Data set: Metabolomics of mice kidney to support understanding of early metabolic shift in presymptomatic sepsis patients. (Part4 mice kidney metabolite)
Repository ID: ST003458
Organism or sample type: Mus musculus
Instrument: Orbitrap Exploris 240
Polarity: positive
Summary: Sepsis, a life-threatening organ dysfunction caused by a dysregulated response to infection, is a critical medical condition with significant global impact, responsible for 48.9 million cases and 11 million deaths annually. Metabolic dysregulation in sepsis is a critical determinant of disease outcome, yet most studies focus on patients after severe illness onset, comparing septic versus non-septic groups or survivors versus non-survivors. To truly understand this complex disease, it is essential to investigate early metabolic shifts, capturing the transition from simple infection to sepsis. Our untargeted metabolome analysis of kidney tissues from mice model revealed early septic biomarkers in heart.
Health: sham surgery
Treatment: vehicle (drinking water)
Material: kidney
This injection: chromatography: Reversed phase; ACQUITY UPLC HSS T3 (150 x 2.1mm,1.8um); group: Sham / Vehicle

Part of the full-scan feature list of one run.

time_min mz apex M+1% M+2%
1.63 259.093 2.3e5 - -
1.63 292.018 1.6e5 - -
1.63 365.105 1.5e5 - -
1.64 223.116 1.5e5 - -
1.65 161.092 1.2e6 6 -
1.65 144.065 8.9e5 7 -
1.65 89.964 5.6e5 - -
1.65 116.107 3.1e5 - -
1.67 175.108 9.5e5 7 -
1.67 217.118 2.4e5 11 -
1.67 148.133 1.8e5 - -
1.67 112.076 1.8e5 - -
1.68 117.959 1.3e6 - -
1.68 217.068 1.5e5 - -
1.68 246.108 1.4e5 - -
1.69 236.113 3.4e5 11 -
1.70 303.166 5.7e5 - -
1.70 188.115 1.8e5 - -
1.73 74.096 1.7e6 5 -
1.73 189.123 7.1e5 8 -
1.73 141.066 2.2e5 - -
1.73 190.107 2.2e5 - -
1.74 117.959 1.3e6 - -
1.74 80.049 6.1e5 - -
1.74 89.964 5.6e5 3 -
1.74 248.113 3.9e5 10 -
1.74 248.160 1.6e5 - -
1.75 127.073 1.6e5 - -
1.76 204.147 2.0e5 - -
1.78 281.107 1.5e6 12 4
1.78 176.139 1.2e6 7 -
1.78 117.066 5.1e5 4 -
1.78 144.048 2.3e5 - -
1.79 187.108 9.2e5 10 -
1.79 171.076 5.6e5 8 -
1.79 232.129 5.4e5 10 -
1.79 89.964 4.9e5 - -
1.79 140.070 3.0e5 - -
1.79 179.128 1.5e5 19 -
1.80 80.049 9.1e5 - -
1.80 360.224 7.1e5 15 -
1.80 72.080 5.8e5 - -
1.80 263.124 2.4e5 - -
1.80 173.092 1.8e5 - -
1.81 229.119 8.8e5 9 -
1.81 399.145 8.8e5 19 -
1.81 123.055 4.6e5 13 -
1.81 278.117 3.6e5 - -
1.81 259.140 1.8e5 - -
1.82 301.151 5.3e5 11 -
1.82 235.119 5.0e5 12 -
1.82 269.113 4.9e5 13 -
1.82 324.060 2.9e5 29 -
1.82 353.054 2.6e5 - -
1.83 255.098 1.3e6 10 -
1.83 119.090 1.0e6 7 -
1.83 218.011 7.6e5 - -
1.83 289.085 6.0e5 - -
1.83 406.164 5.6e5 - -
1.83 405.156 4.4e5 - -
1.85 160.133 8.1e5 10 -
1.85 176.164 2.3e5 - -
1.86 177.087 7.7e5 - -
1.86 278.153 5.8e5 11 -
1.87 80.049 1.5e6 5 -
1.87 181.120 2.3e5 - -
1.87 238.155 1.5e5 - -
1.88 144.048 1.2e6 - -
1.88 358.113 1.1e6 16 -
1.88 104.071 8.0e5 - -
1.88 123.075 1.8e5 - -
1.88 527.158 1.7e5 - -
1.88 267.127 1.4e5 - -
1.89 256.275 5.9e5 13 -
1.89 255.145 3.0e5 - -
1.89 167.091 2.8e5 7 -
1.89 140.143 2.6e5 - -
1.89 207.098 2.4e5 - -
1.89 173.165 2.3e5 - -
1.89 245.113 2.1e5 - -
1.90 246.156 3.9e5 - -
1.90 185.128 2.3e5 23 -
1.90 180.069 1.8e5 - -
1.92 134.081 1.7e6 5 -
1.92 118.123 5.0e5 - -
1.92 74.060 3.7e5 - -
1.92 369.250 2.5e5 18 -
1.92 174.087 1.9e5 - -
1.93 273.156 3.2e5 - -
1.94 145.050 1.1e6 8 -
1.94 184.058 2.9e5 - -
1.94 262.001 2.2e5 - -
1.94 144.066 2.1e5 - -
1.94 79.021 1.5e5 - -
1.95 173.092 3.5e5 9 -
1.95 287.135 2.9e5 12 -
1.95 75.026 2.5e5 - -
1.95 335.135 2.5e5 - -
1.95 289.187 1.8e5 - -
1.95 76.039 1.4e5 - -
1.96 246.181 7.9e5 11 -
1.96 228.098 1.4e5 - -
1.97 212.113 1.1e6 8 -
1.97 263.124 4.3e5 - -
1.97 276.167 3.8e5 - -
1.97 180.087 2.4e5 - -
1.97 85.028 1.9e5 - -
1.99 217.068 1.7e6 8 1
1.99 195.086 1.8e5 - -
2.00 132.958 2.8e5 - -
2.00 163.060 2.7e5 - -
2.00 272.172 2.2e5 - -
2.01 117.959 1.4e6 - -
2.01 130.086 3.9e5 7 -
2.01 263.889 1.7e5 - -
2.02 259.092 2.4e5 12 -
2.02 88.076 2.3e5 6 -
2.02 264.873 1.9e5 - -
2.04 360.142 7.1e5 13 -
2.04 229.227 1.8e5 - -
2.06 89.964 5.7e5 3 -
2.06 189.087 2.0e5 - -
2.08 144.065 1.5e6 6 -
2.08 102.055 2.4e5 - -
2.08 262.176 2.0e5 - -
2.09 232.165 7.6e5 9 -
2.09 189.073 3.4e5 7 -
2.09 115.050 1.7e5 - -
2.10 190.964 1.6e6 4 4
2.10 162.969 4.2e5 - -
2.10 144.958 3.6e5 - -
2.10 234.990 2.6e5 - -
2.10 308.899 2.0e5 11 10
2.10 208.974 1.9e5 - -
2.10 233.982 1.6e5 - -
2.10 188.984 1.5e5 - -
2.11 233.113 8.1e5 10 -
2.11 89.964 5.1e5 - -
2.12 117.959 1.2e6 - -
2.12 417.246 3.6e5 23 -
2.14 101.060 9.8e5 11 -
2.14 264.101 1.5e5 - -
2.15 146.118 1.5e5 - -
2.16 73.969 3.0e5 - -
2.16 176.984 2.2e5 - -
2.17 80.049 4.9e5 - -
2.17 84.044 3.2e5 - -
2.17 230.114 2.1e5 12 -
2.18 189.123 1.1e6 10 -
2.19 148.060 1.7e5 - -
2.21 72.081 1.9e5 - -
2.21 140.082 1.5e5 - -
2.23 141.959 2.7e5 - -
2.26 256.082 2.5e5 13 -
2.26 124.039 1.8e5 - -
2.30 158.118 1.0e6 9 -
2.30 186.112 2.0e5 - -
2.32 117.959 1.3e6 - -
2.32 102.055 2.5e5 - -
2.34 353.029 3.9e5 12 22
2.34 249.983 3.7e5 5 9
2.34 352.021 1.8e5 - -
2.42 274.187 9.3e5 11 -
2.42 89.964 6.2e5 - -
2.44 117.959 1.4e6 - -
2.44 85.028 3.4e5 - -
2.45 250.128 3.7e5 9 -
2.45 232.118 1.7e5 - -
2.47 145.049 7.4e5 8 -
2.47 85.028 6.6e5 4 -
2.47 217.154 2.3e5 12 -
2.48 205.121 2.1e5 - -
2.49 161.092 5.4e5 7 -
2.49 260.197 4.6e5 16 -
2.51 113.034 5.3e5 5 -
2.54 104.107 3.1e5 - -
2.54 276.101 2.1e5 12 -
2.56 89.964 6.2e5 - -
2.60 191.103 1.4e6 8 -
2.60 120.065 6.1e5 5 -
2.60 213.085 1.5e5 - -
2.61 117.959 1.5e6 - -
2.61 173.092 4.1e5 9 -
2.61 200.103 2.3e5 9 -
2.61 201.087 2.1e5 10 -
2.62 218.113 2.9e5 9 -
2.62 229.975 2.2e5 - -
2.63 304.150 7.9e5 13 -
2.63 259.092 4.2e5 11 -
2.63 152.032 3.0e5 - -
2.65 104.107 2.8e5 - -
2.66 306.160 2.8e5 11 -
2.67 86.096 2.3e5 6 -
2.68 148.043 2.0e5 7 -
2.75 229.155 1.6e5 13 -
2.77 118.086 9.3e5 - -
2.77 269.161 3.9e5 12 -
2.77 135.969 3.3e5 3 -
2.78 117.959 1.4e6 - -
2.81 309.138 1.2e6 14 4
2.81 188.074 6.9e5 8 5
2.81 89.964 6.8e5 - -
2.82 133.049 8.6e5 - -
2.83 146.092 5.4e5 4 -
2.83 85.028 5.2e5 4 -
2.83 80.049 3.9e5 - -
2.86 115.039 7.6e5 6 -
2.86 73.028 3.7e5 - -
2.86 182.102 3.2e5 6 -
2.86 97.028 2.2e5 - -
2.86 69.033 2.0e5 - -
2.86 132.066 1.8e5 - -
2.86 265.001 1.7e5 10 13
2.86 248.124 1.7e5 - -
2.86 87.044 1.6e5 - -
2.89 80.049 4.0e5 - -
2.92 118.086 8.8e5 - -
2.92 89.964 6.7e5 - -
2.92 192.159 1.6e5 8 -
2.94 239.103 2.3e5 13 -
2.94 139.050 2.3e5 - -
3.01 166.086 1.6e5 - -
3.05 247.129 8.7e5 12 -
3.09 189.123 1.3e6 10 -
3.09 72.081 2.6e5 5 -
3.11 117.959 1.5e6 - -
3.11 349.208 5.4e5 14 2
3.11 204.087 2.5e5 9 -
3.18 212.113 4.2e5 7 -
3.18 163.060 3.0e5 6 -
3.18 217.068 2.6e5 10 -
3.19 89.964 7.4e5 - -
3.19 135.969 4.0e5 - -
3.27 306.159 1.2e6 11 4
3.30 117.959 1.3e6 - -
3.30 191.103 1.9e5 - -
3.34 112.050 1.5e5 - -
3.34 278.117 1.5e5 - -
3.36 80.049 4.5e5 - -
3.36 247.129 2.4e5 10 -
3.37 251.106 1.6e5 10 -
3.38 117.959 1.5e6 2 -
3.38 264.873 2.7e5 - -
3.39 160.133 2.8e5 - -
3.42 313.310 1.5e5 - -
3.49 80.049 4.5e5 - -
3.49 246.145 2.9e5 10 -
3.49 176.972 2.2e5 - -
3.52 135.969 3.8e5 - -
3.53 117.959 1.5e6 - -
3.56 175.108 3.3e5 8 3
3.57 89.964 7.7e5 3 -
3.57 73.969 2.5e5 - -
3.57 107.070 2.1e5 - -
3.58 259.165 1.5e5 13 7
3.62 221.113 4.4e5 - -
3.63 263.889 2.1e5 7 -
3.73 117.959 1.3e6 - -
3.79 246.145 5.9e5 11 -
3.79 87.044 3.5e5 6 -
3.81 351.159 3.7e5 15 4
3.82 117.959 1.3e6 - -
3.83 116.107 5.4e5 7 -
3.83 232.027 3.3e5 8 9
3.85 69.070 2.7e5 - -
3.86 247.140 4.5e5 11 -
3.91 218.139 3.4e5 10 -
3.95 104.107 1.6e5 - -
3.96 117.959 1.4e6 - -
3.96 89.964 7.2e5 - -
3.96 177.956 1.6e5 - -
3.96 232.129 1.4e5 - -
3.97 96.159 6.3e5 - -
4.01 73.969 2.7e5 - -
4.02 95.153 1.2e6 5 3
4.03 189.123 6.4e5 9 -
4.03 242.089 5.5e5 8 10
4.03 477.391 2.1e5 - -
4.04 303.119 3.8e5 14 -
4.04 94.147 1.5e5 - -
4.05 73.969 2.6e5 - -
4.05 191.103 1.7e5 8 -
4.07 150.055 1.1e6 - -
4.07 140.152 2.7e5 - -
4.07 361.172 2.2e5 16 -
4.07 84.044 2.2e5 - -
4.08 260.172 7.0e5 10 -
4.09 104.107 2.1e5 7 -
4.10 118.086 1.1e6 - -
4.10 89.964 6.3e5 - -
4.11 80.049 4.9e5 - -
4.13 168.065 1.5e6 9 -
4.13 86.096 8.8e5 - -
4.13 69.045 5.4e5 - -
4.15 117.959 1.3e6 - -
4.16 162.956 1.9e5 - -
4.17 73.969 3.0e5 - -
4.18 87.100 1.1e6 2 -
4.18 502.130 2.6e5 50 -
4.18 345.224 2.0e5 13 -
4.18 475.169 1.7e5 42 -
4.20 232.027 1.1e6 7 8
4.20 87.100 1.1e6 2 -
4.20 447.203 6.1e5 - -
4.20 317.116 5.5e5 15 17
4.20 448.210 5.1e5 23 -
4.20 578.297 3.2e5 31 -
4.20 363.121 2.9e5 16 -
4.20 154.084 1.7e5 10 -
4.20 362.113 1.5e5 - -
4.20 633.224 1.4e5 26 20
4.21 763.312 3.1e5 60 22
4.22 221.095 2.9e5 10 -
4.22 260.160 2.4e5 - -
4.22 118.966 1.5e5 - -
4.23 367.143 6.9e5 16 -
4.24 118.086 8.7e5 - -
4.25 117.959 1.3e6 - -
4.25 74.096 3.8e5 - -
4.25 337.004 1.6e5 - -
4.26 219.134 1.1e6 9 -
4.26 268.140 8.7e5 13 -
4.28 104.107 3.2e5 - -
4.28 132.065 1.7e5 - -
4.29 138.043 1.4e6 6 -
4.29 175.002 1.0e6 6 9
4.29 90.055 4.9e5 - -
4.29 236.971 4.9e5 - -
4.29 373.009 3.4e5 - -
4.29 208.640 2.2e5 - -
4.29 362.980 1.6e5 - -
4.29 327.004 1.6e5 - -
4.29 463.043 1.5e5 - -
4.29 472.934 1.4e5 - -
4.30 232.129 8.5e5 9 -
4.30 119.959 1.4e5 - -
4.32 117.959 1.2e6 - -
4.32 351.159 3.5e5 - -
4.33 118.086 1.1e6 - -
4.33 335.006 5.2e5 10 48
4.34 181.026 2.6e5 - -
4.34 84.044 2.4e5 - -
4.34 148.977 1.7e5 - -
4.36 310.151 4.6e5 28 -
4.38 139.050 9.5e5 6 -
4.38 121.040 5.8e5 - -
4.38 152.107 4.9e5 9 -
4.38 146.118 4.2e5 9 -
4.38 397.256 1.7e5 - -
4.39 262.129 1.3e6 11 -
4.39 226.082 1.2e6 - -
4.39 112.050 4.0e5 - -
4.39 200.128 3.4e5 - -
4.39 206.048 3.4e5 - -
4.40 117.959 1.2e6 - -
4.40 86.096 9.0e5 - -
4.40 189.073 8.5e5 6 -
4.40 246.145 6.7e5 9 -
4.40 167.091 5.0e5 7 -
4.40 317.218 4.5e5 - -
4.40 403.230 3.3e5 - -
4.40 247.075 3.2e5 - -
4.40 286.083 3.0e5 - -
4.40 228.134 2.2e5 - -
4.40 229.118 2.1e5 - -
4.40 355.172 1.7e5 - -
4.40 331.161 1.5e5 - -
4.41 318.120 1.1e6 16 -
4.41 123.044 9.9e5 - -
4.41 147.044 7.7e5 11 -
4.41 282.006 4.6e5 15 -
4.41 119.049 4.5e5 - -
4.41 204.063 4.2e5 - -
4.41 217.118 3.8e5 11 -
4.41 319.161 3.4e5 - -
4.41 104.107 2.7e5 7 -
4.41 417.075 1.7e5 - -
4.43 367.665 3.8e5 31 -
4.44 205.118 4.0e5 10 -
4.44 187.108 2.4e5 - -
4.44 84.044 2.3e5 - -
4.44 383.204 1.7e5 - -
4.45 233.113 2.7e5 - -
4.45 429.187 2.4e5 - -
4.45 207.080 2.4e5 - -
4.45 230.125 2.2e5 - -
4.45 258.181 2.0e5 - -
4.46 117.959 1.0e6 - -
4.46 345.225 6.7e5 13 -
4.46 221.095 5.5e5 - -
4.46 202.119 4.5e5 10 -
4.46 328.169 3.3e5 - -
4.46 239.248 1.8e5 - -
4.47 310.176 1.2e6 16 -
4.47 258.108 7.3e5 - -
4.47 508.796 5.5e5 49 -
4.47 126.066 5.3e5 - -
4.47 220.137 2.7e5 - -
4.47 290.182 2.5e5 - -
4.49 204.087 2.3e5 - -
